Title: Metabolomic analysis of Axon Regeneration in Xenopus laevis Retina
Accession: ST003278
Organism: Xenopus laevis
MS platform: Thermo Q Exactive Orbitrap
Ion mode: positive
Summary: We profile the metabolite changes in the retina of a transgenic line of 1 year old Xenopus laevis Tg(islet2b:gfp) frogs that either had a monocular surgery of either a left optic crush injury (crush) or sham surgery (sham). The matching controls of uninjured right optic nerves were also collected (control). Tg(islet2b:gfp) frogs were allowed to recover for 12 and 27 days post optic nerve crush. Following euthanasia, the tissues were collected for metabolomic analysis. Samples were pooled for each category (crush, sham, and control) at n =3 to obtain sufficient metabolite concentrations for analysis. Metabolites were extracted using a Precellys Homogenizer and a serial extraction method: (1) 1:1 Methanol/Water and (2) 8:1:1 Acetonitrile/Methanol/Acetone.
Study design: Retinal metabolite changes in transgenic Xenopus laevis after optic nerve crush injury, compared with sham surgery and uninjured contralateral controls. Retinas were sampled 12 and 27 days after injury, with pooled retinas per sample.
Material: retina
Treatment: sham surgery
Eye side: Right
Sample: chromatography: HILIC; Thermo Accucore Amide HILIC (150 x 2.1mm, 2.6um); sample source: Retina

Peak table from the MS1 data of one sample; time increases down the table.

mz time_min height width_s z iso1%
440.2662 3.71 1.2e5 31 - -
774.5406 3.71 1.1e5 15 - -
814.5358 3.71 1.1e5 5 - -
146.1172 3.73 8.4e5 5 - -
346.2212 3.73 7.4e5 9 1 19
352.1812 3.73 7.0e5 7 1 27
228.2679 3.73 6.8e5 22 1 19
792.5520 3.73 6.0e5 12 1 46
790.5358 3.73 5.7e5 12 1 56
346.3092 3.73 5.6e5 18 1 25
233.2005 3.73 4.8e5 19 1 23
348.3249 3.73 3.7e5 16 1 24
520.3311 3.73 3.6e5 9 - -
282.3147 3.73 3.5e5 7 - -
360.2367 3.73 3.3e5 8 - -
241.1691 3.73 3.3e5 13 - -
864.5508 3.73 3.1e5 6 1 42
528.3279 3.73 2.5e5 15 1 34
226.1583 3.73 2.4e5 6 - -
366.2909 3.73 2.4e5 15 - -
285.3271 3.73 2.2e5 19 - -
242.1531 3.73 2.0e5 14 - -
312.2885 3.73 2.0e5 20 - -
213.1379 3.73 1.9e5 10 - -
195.1850 3.73 1.8e5 7 - -
351.1998 3.73 1.5e5 7 - -
273.1664 3.73 1.5e5 12 - -
345.1797 3.73 1.4e5 10 - -
278.0663 3.73 1.2e5 10 - -
810.5040 3.73 1.2e5 7 - -
408.2437 3.73 1.2e5 7 - -
193.1694 3.73 1.1e5 7 - -
564.3947 3.73 1.1e5 4 - -
378.3024 3.73 1.1e5 12 - -
528.2703 3.73 9.9e4 10 - -
229.1692 3.73 9.9e4 9 - -
390.2472 3.73 8.9e4 9 - -
253.0922 3.73 8.6e4 12 - -
271.1796 3.73 8.3e4 7 - -
356.2782 3.73 8.3e4 7 - -
